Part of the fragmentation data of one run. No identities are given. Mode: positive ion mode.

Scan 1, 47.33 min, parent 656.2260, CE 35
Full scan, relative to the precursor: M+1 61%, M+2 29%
mz = [207.174, 223.161, 267.148, 281.049, 297.060, 355.050, 356.142, 370.940, 372.037, 429.008, 444.891, 445.953, 591.679, 592.577, 593.698]
I = [14, 25, 8, 6, 6, 51, 9, 100, 15, 7, 37, 7, 4, 20, 4]

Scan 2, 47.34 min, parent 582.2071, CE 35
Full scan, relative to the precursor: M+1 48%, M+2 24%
mz = [223.077, 355.120, 370.925, 518.878]
I = [4, 14, 100, 12]

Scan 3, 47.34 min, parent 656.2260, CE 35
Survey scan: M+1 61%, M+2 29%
mz = [207.114, 223.036, 224.150, 267.019, 268.023, 281.103, 296.978, 355.044, 356.062, 370.963, 371.935, 430.231, 444.986, 446.027, 592.763, 593.649, 611.027, 615.960]
I = [12, 29, 16, 11, 5, 8, 6, 45, 53, 70, 100, 9, 26, 53, 7, 31, 5, 6]

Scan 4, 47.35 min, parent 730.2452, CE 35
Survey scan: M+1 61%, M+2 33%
mz = [207.135, 223.089, 267.116, 281.182, 297.078, 340.997, 355.113, 370.975, 428.962, 444.983, 462.362, 518.611, 649.061, 666.078, 666.889, 685.256, 711.126, 712.051]
I = [5, 11, 16, 17, 17, 32, 37, 44, 100, 78, 3, 4, 3, 9, 16, 3, 3, 3]

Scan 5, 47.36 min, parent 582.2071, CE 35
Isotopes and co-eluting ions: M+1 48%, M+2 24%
mz = [223.157, 282.082, 355.093, 356.213, 370.998, 371.949, 519.236, 520.071]
I = [5, 3, 6, 16, 56, 100, 9, 17]

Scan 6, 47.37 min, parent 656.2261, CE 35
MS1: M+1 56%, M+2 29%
mz = [191.120, 207.163, 223.124, 267.071, 281.209, 297.065, 355.089, 356.144, 370.994, 371.977, 429.054, 444.887, 445.961, 592.647, 593.693, 609.398]
I = [4, 14, 28, 8, 6, 5, 56, 7, 100, 13, 6, 41, 7, 20, 3, 3]

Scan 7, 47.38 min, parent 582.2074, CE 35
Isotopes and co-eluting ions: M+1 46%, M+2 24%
mz = [223.140, 355.071, 370.964, 519.001]
I = [4, 16, 100, 9]

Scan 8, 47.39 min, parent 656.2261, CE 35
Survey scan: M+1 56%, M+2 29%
mz = [207.139, 208.177, 223.110, 224.151, 267.138, 268.091, 281.004, 282.194, 355.152, 356.110, 370.975, 371.953, 429.373, 430.135, 444.924, 445.893, 593.520, 611.213]
I = [15, 6, 28, 17, 14, 6, 6, 7, 42, 63, 77, 100, 10, 10, 19, 61, 41, 7]

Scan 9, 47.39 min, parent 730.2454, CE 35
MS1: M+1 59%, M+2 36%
mz = [207.164, 223.043, 248.990, 251.091, 267.142, 281.138, 297.097, 341.045, 355.147, 371.026, 429.076, 444.865, 518.913, 648.169, 650.341, 665.806, 666.529, 684.250]
I = [4, 14, 4, 6, 15, 21, 9, 21, 43, 51, 98, 100, 12, 4, 8, 3, 23, 9]

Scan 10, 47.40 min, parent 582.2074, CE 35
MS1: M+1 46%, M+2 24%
mz = [222.992, 355.199, 356.180, 370.955, 372.048, 519.115, 519.901, 536.995]
I = [5, 10, 14, 45, 100, 6, 12, 4]

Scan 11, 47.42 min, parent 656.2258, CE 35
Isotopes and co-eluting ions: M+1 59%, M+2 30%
mz = [207.101, 223.030, 267.060, 281.080, 297.154, 355.098, 356.116, 371.029, 372.021, 428.974, 444.951, 446.011, 591.371, 592.730, 593.650, 610.390]
I = [14, 22, 8, 4, 5, 48, 10, 100, 13, 6, 40, 9, 4, 17, 4, 3]

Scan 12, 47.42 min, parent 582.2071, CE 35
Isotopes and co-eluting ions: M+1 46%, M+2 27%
mz = [223.123, 355.096, 370.989, 518.862]
I = [3, 16, 100, 12]

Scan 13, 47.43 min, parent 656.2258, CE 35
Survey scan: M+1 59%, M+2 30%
mz = [207.188, 208.187, 223.075, 224.208, 267.093, 268.062, 281.144, 297.105, 355.063, 356.179, 370.914, 371.973, 428.984, 429.982, 444.907, 445.978, 593.137, 593.832]
I = [21, 6, 34, 13, 16, 10, 7, 8, 50, 67, 97, 100, 8, 13, 34, 55, 21, 16]

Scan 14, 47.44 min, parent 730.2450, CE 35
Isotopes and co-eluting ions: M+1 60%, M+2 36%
mz = [207.125, 223.098, 251.106, 265.125, 267.186, 281.016, 296.854, 341.058, 355.143, 371.125, 428.990, 444.953, 518.814, 648.539, 649.500, 666.376, 667.250, 684.057]
I = [6, 8, 5, 6, 13, 17, 11, 18, 28, 37, 100, 61, 9, 5, 4, 23, 3, 5]

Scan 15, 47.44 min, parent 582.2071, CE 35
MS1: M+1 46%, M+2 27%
mz = [223.225, 355.051, 356.197, 370.933, 371.982, 519.758, 537.221]
I = [3, 7, 12, 50, 100, 22, 4]

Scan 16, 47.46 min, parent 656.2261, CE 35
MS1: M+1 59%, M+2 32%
mz = [190.938, 207.145, 223.106, 267.070, 281.149, 296.957, 355.091, 356.180, 370.927, 372.046, 428.999, 444.327, 444.946, 446.037, 591.566, 592.802, 611.052]
I = [3, 13, 23, 10, 5, 6, 50, 7, 100, 13, 7, 6, 39, 6, 4, 20, 3]

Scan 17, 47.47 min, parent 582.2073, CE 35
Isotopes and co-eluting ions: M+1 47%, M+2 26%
mz = [223.094, 355.205, 370.963, 518.792]
I = [4, 17, 100, 13]

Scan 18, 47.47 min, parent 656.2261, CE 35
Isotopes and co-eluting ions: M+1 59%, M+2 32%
mz = [207.132, 208.142, 223.071, 224.255, 267.122, 268.014, 281.219, 297.119, 355.076, 356.123, 371.038, 371.998, 429.047, 430.162, 444.935, 445.894, 592.829, 593.751]
I = [16, 5, 31, 19, 9, 7, 7, 7, 39, 43, 66, 100, 6, 14, 21, 46, 9, 27]

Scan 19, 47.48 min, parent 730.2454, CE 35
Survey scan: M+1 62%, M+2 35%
mz = [222.973, 251.044, 267.098, 281.019, 297.046, 341.094, 355.178, 371.092, 429.088, 445.011, 518.856, 648.255, 649.138, 666.170, 684.162, 688.555, 711.417, 712.315]
I = [6, 4, 14, 27, 12, 28, 30, 38, 100, 60, 5, 4, 6, 14, 7, 4, 4, 5]

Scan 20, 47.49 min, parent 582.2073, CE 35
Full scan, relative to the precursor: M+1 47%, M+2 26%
mz = [223.100, 224.098, 355.098, 356.191, 370.945, 371.959, 445.806, 519.099, 519.922, 536.716]
I = [4, 5, 8, 16, 54, 100, 3, 5, 17, 3]

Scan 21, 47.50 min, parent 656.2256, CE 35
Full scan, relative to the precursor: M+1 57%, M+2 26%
mz = [191.090, 207.108, 223.104, 224.080, 267.110, 281.151, 297.096, 355.057, 356.162, 371.004, 371.929, 429.097, 444.964, 445.913, 592.321, 592.926, 593.790, 609.678]
I = [4, 15, 27, 4, 8, 4, 6, 55, 12, 100, 17, 8, 43, 8, 10, 10, 5, 4]

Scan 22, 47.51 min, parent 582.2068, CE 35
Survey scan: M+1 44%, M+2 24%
mz = [223.128, 355.074, 370.905, 518.830]
I = [4, 16, 100, 12]

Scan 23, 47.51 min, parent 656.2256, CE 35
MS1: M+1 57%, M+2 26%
mz = [207.108, 208.122, 223.018, 224.077, 266.962, 268.190, 281.129, 355.102, 356.076, 370.983, 372.032, 428.879, 430.080, 444.950, 445.955, 575.229, 592.749, 593.623]
I = [13, 6, 33, 17, 12, 6, 6, 63, 52, 94, 100, 5, 12, 30, 46, 6, 10, 23]

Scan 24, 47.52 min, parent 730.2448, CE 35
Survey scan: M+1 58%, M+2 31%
mz = [223.105, 250.978, 267.166, 281.155, 296.944, 341.182, 355.009, 371.003, 428.339, 429.069, 444.939, 502.898, 518.893, 650.672, 665.895, 666.772, 683.880, 711.503]
I = [11, 7, 23, 19, 7, 21, 37, 53, 6, 100, 83, 4, 5, 3, 7, 18, 7, 8]

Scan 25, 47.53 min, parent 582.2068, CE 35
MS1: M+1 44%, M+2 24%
mz = [224.047, 355.095, 356.183, 370.946, 371.974, 445.894, 519.158, 519.987, 537.533]
I = [4, 8, 17, 51, 100, 3, 7, 16, 3]

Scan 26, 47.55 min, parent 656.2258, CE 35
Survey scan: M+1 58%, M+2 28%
mz = [191.097, 207.096, 223.135, 267.113, 281.056, 297.053, 355.043, 356.054, 370.956, 371.968, 388.665, 428.930, 444.879, 446.064, 591.259, 592.213, 592.820, 610.112]
I = [3, 12, 26, 12, 6, 5, 46, 9, 100, 15, 3, 8, 41, 7, 5, 5, 12, 4]

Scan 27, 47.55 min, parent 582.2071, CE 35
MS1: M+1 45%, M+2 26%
mz = [223.138, 355.155, 370.944, 518.774]
I = [5, 17, 100, 12]

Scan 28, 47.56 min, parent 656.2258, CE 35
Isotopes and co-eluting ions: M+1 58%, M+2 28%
mz = [207.152, 208.056, 223.059, 224.087, 267.043, 268.049, 281.070, 282.213, 297.075, 355.096, 356.200, 370.987, 371.962, 429.240, 430.148, 444.966, 446.012, 593.510]
I = [14, 9, 28, 9, 12, 10, 9, 9, 7, 50, 60, 100, 95, 9, 11, 28, 47, 36]

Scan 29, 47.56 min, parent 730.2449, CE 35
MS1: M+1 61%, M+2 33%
mz = [207.187, 223.106, 249.006, 267.043, 281.224, 296.913, 325.134, 341.060, 355.171, 371.051, 429.051, 444.920, 502.842, 519.002, 649.121, 650.754, 665.718, 666.648]
I = [8, 8, 5, 18, 22, 16, 4, 30, 37, 53, 100, 94, 5, 7, 4, 5, 9, 18]

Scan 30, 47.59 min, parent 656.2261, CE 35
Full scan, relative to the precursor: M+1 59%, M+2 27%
mz = [191.099, 207.041, 223.132, 267.087, 281.090, 296.926, 355.078, 356.047, 370.983, 371.971, 428.999, 444.930, 445.970, 591.407, 592.730, 593.712]
I = [3, 14, 26, 9, 5, 5, 47, 10, 100, 11, 7, 38, 6, 3, 21, 3]

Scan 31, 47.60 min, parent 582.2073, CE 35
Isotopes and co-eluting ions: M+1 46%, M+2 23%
mz = [223.108, 355.140, 370.982, 518.416, 519.067]
I = [4, 17, 100, 3, 9]

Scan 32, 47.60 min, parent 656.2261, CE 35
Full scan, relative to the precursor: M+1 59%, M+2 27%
mz = [207.086, 208.161, 223.063, 224.074, 267.124, 268.221, 281.155, 296.973, 355.194, 356.167, 370.988, 371.990, 429.892, 444.929, 446.034, 592.314, 593.084, 593.756]
I = [11, 11, 27, 15, 9, 9, 7, 5, 50, 48, 75, 100, 10, 25, 49, 6, 8, 22]

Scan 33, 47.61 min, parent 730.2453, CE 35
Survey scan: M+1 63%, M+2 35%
mz = [223.032, 251.005, 265.269, 267.114, 281.159, 297.050, 341.082, 355.114, 370.926, 428.926, 444.893, 502.893, 518.847, 666.017, 666.669, 667.354, 683.927, 712.445]
I = [13, 5, 6, 13, 18, 9, 20, 28, 50, 100, 79, 4, 6, 7, 17, 5, 7, 8]

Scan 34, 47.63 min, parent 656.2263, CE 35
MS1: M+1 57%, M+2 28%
mz = [191.060, 207.084, 223.054, 267.072, 281.121, 296.964, 355.098, 356.165, 371.006, 371.971, 388.714, 428.993, 444.916, 445.966, 591.240, 592.236, 592.885, 609.210]
I = [4, 14, 27, 9, 5, 6, 51, 10, 100, 14, 4, 9, 42, 8, 4, 5, 14, 3]

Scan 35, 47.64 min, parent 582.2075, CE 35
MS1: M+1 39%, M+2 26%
mz = [223.169, 355.052, 370.967, 518.825]
I = [4, 16, 100, 13]

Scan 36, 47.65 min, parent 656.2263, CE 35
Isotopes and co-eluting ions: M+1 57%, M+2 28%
mz = [191.004, 207.060, 208.146, 223.119, 224.226, 267.067, 268.123, 281.224, 355.094, 356.120, 370.974, 372.039, 429.456, 430.140, 444.909, 445.935, 592.813, 593.594]
I = [5, 13, 6, 28, 14, 12, 12, 6, 46, 56, 84, 100, 9, 7, 25, 48, 6, 24]

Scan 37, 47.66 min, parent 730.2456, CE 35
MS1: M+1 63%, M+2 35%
mz = [207.096, 223.199, 251.061, 267.067, 281.172, 296.928, 341.089, 355.129, 358.737, 370.919, 429.119, 444.460, 445.086, 518.801, 649.330, 650.438, 666.659, 683.916]
I = [5, 8, 5, 23, 19, 10, 21, 34, 4, 46, 100, 18, 64, 10, 4, 7, 25, 7]

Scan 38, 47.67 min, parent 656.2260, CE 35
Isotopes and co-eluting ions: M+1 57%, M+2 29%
mz = [207.052, 223.055, 267.074, 281.172, 297.035, 355.068, 356.070, 370.917, 372.005, 428.992, 444.936, 445.944, 591.472, 592.739]
I = [14, 25, 9, 4, 4, 49, 9, 100, 12, 9, 43, 6, 4, 18]

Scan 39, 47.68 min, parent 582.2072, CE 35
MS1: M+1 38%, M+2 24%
mz = [223.114, 355.039, 370.987, 518.900]
I = [4, 14, 100, 11]

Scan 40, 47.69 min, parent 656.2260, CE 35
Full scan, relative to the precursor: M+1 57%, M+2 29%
mz = [191.122, 207.132, 208.082, 223.082, 224.058, 267.131, 268.122, 281.203, 297.074, 355.056, 356.097, 371.014, 372.019, 429.054, 430.094, 444.911, 446.059, 593.564]
I = [8, 14, 9, 27, 14, 11, 6, 7, 7, 44, 59, 77, 100, 6, 10, 18, 42, 28]

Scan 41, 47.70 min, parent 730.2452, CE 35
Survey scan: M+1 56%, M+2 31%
mz = [207.034, 223.063, 251.095, 267.111, 281.130, 297.163, 341.131, 355.126, 370.994, 429.001, 444.949, 502.724, 518.690, 648.354, 666.228, 667.019, 684.161]
I = [4, 10, 3, 10, 20, 9, 24, 32, 48, 100, 72, 4, 5, 3, 19, 6, 9]

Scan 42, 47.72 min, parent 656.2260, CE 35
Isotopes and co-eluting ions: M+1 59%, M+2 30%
mz = [207.049, 223.080, 267.135, 281.117, 296.977, 355.068, 356.138, 370.956, 371.980, 429.025, 444.946, 446.087, 591.086, 592.648, 593.689, 610.473]
I = [14, 27, 9, 5, 6, 52, 10, 100, 16, 8, 43, 7, 3, 18, 4, 4]

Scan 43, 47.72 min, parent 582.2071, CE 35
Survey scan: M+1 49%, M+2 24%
mz = [223.116, 355.068, 370.923, 518.764]
I = [5, 14, 100, 12]

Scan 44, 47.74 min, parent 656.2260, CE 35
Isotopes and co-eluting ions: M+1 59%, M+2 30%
mz = [207.079, 223.037, 224.126, 267.154, 268.190, 281.199, 297.082, 355.101, 356.179, 370.922, 372.027, 429.105, 430.166, 445.054, 445.953, 593.170, 593.854, 611.068]
I = [17, 31, 16, 11, 10, 11, 11, 57, 57, 98, 100, 7, 17, 40, 43, 26, 16, 7]

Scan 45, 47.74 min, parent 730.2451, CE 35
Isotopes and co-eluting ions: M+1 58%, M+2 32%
mz = [207.173, 223.038, 251.084, 267.008, 281.184, 296.946, 341.021, 355.169, 371.084, 429.003, 445.021, 650.546, 666.410, 684.242]
I = [3, 10, 4, 10, 15, 10, 24, 26, 48, 100, 70, 4, 16, 7]

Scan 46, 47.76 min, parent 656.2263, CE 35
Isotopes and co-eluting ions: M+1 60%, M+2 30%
mz = [191.081, 207.078, 223.074, 267.083, 281.111, 296.947, 355.091, 356.104, 370.932, 371.963, 428.982, 444.316, 444.974, 445.993, 591.262, 592.386, 593.017, 610.749]
I = [4, 16, 25, 10, 5, 6, 55, 8, 100, 12, 7, 4, 39, 5, 4, 10, 10, 4]

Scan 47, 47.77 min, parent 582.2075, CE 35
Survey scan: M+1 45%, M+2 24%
mz = [223.165, 355.041, 371.003, 518.770]
I = [4, 14, 100, 12]

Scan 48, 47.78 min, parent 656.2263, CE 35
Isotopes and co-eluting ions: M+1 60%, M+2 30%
mz = [207.070, 208.103, 223.113, 224.159, 267.067, 268.113, 282.115, 298.013, 355.060, 356.089, 371.023, 372.026, 429.181, 430.027, 444.929, 445.974, 593.698, 616.051]
I = [10, 5, 29, 16, 12, 10, 7, 5, 47, 66, 100, 98, 4, 12, 19, 53, 28, 5]

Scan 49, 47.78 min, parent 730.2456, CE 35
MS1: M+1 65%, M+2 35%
mz = [223.086, 251.016, 265.142, 266.996, 281.244, 297.019, 341.031, 355.213, 358.658, 370.926, 428.987, 444.369, 445.073, 518.223, 666.106, 666.825, 684.309, 712.228]
I = [11, 4, 4, 10, 22, 9, 22, 33, 6, 48, 100, 7, 55, 4, 15, 8, 4, 3]

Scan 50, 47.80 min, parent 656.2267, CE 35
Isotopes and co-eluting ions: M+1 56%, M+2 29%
mz = [207.107, 223.111, 267.182, 281.083, 297.116, 355.123, 356.117, 370.960, 371.961, 388.676, 429.037, 444.930, 445.991, 591.387, 592.378, 593.109, 609.071, 610.342]
I = [14, 26, 11, 6, 5, 56, 10, 100, 11, 3, 8, 39, 6, 6, 10, 12, 3, 3]

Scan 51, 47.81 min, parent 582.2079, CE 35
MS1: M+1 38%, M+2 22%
mz = [223.044, 355.062, 370.968, 518.833]
I = [4, 15, 100, 11]

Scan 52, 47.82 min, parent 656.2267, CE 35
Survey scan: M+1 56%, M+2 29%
mz = [207.111, 208.080, 223.102, 224.071, 267.066, 268.233, 296.900, 355.144, 356.194, 371.000, 371.974, 429.076, 430.017, 444.999, 445.973, 592.336, 593.022, 593.657]
I = [16, 10, 31, 12, 11, 9, 6, 59, 54, 100, 81, 6, 11, 27, 39, 7, 8, 23]

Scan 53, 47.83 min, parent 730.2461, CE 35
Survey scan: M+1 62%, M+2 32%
mz = [207.264, 223.152, 267.194, 281.133, 296.911, 341.069, 355.194, 370.913, 429.025, 444.904, 518.808, 650.590, 666.170, 667.149, 683.631, 684.446]
I = [3, 7, 14, 21, 11, 20, 26, 42, 100, 81, 4, 3, 21, 5, 4, 3]

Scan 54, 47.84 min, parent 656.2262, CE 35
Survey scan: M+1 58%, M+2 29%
mz = [207.102, 223.099, 267.057, 281.169, 296.986, 355.074, 356.161, 370.950, 371.935, 428.974, 444.321, 444.959, 445.932, 591.090, 592.212, 592.831, 593.694, 609.434]
I = [13, 24, 8, 4, 5, 52, 9, 100, 12, 7, 3, 35, 5, 3, 7, 12, 3, 3]

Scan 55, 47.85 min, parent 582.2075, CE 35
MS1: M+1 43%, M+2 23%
mz = [223.104, 355.202, 370.921, 518.841]
I = [4, 17, 100, 9]

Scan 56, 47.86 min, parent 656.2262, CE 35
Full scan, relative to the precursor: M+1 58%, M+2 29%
mz = [207.035, 208.185, 223.156, 224.126, 267.039, 281.163, 297.911, 355.052, 356.155, 370.943, 372.029, 428.872, 444.935, 445.900, 575.331, 577.376, 592.791, 593.723]
I = [19, 5, 33, 14, 14, 5, 6, 47, 50, 100, 100, 6, 34, 48, 10, 5, 10, 25]

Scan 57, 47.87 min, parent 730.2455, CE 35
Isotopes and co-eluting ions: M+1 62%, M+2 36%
mz = [207.149, 223.118, 249.163, 251.076, 267.040, 281.053, 296.948, 341.083, 355.135, 370.959, 428.496, 429.141, 444.914, 502.796, 648.648, 666.275, 666.984, 684.287]
I = [6, 8, 5, 7, 15, 29, 13, 27, 29, 53, 16, 100, 71, 5, 6, 24, 7, 5]

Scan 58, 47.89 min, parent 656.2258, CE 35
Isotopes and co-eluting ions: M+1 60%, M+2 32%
mz = [191.136, 207.079, 223.060, 267.135, 281.126, 297.035, 355.037, 356.064, 370.961, 372.017, 428.919, 444.909, 445.951, 591.308, 592.751, 609.288, 610.317]
I = [3, 11, 26, 9, 4, 6, 51, 7, 100, 13, 8, 36, 6, 4, 17, 4, 3]

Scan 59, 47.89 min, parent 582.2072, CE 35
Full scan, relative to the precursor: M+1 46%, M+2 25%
mz = [223.159, 355.081, 370.922, 518.815]
I = [5, 16, 100, 13]

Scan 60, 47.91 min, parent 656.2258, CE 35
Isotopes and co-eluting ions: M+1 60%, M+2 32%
mz = [207.053, 208.147, 223.097, 224.084, 267.077, 268.069, 281.107, 297.067, 355.167, 356.112, 370.984, 371.962, 430.004, 444.859, 445.892, 593.137, 593.823, 610.937]
I = [18, 8, 28, 12, 12, 7, 6, 6, 46, 56, 100, 99, 11, 30, 49, 18, 20, 11]

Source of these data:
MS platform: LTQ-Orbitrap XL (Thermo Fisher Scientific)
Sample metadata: blank or medium control
Dataset: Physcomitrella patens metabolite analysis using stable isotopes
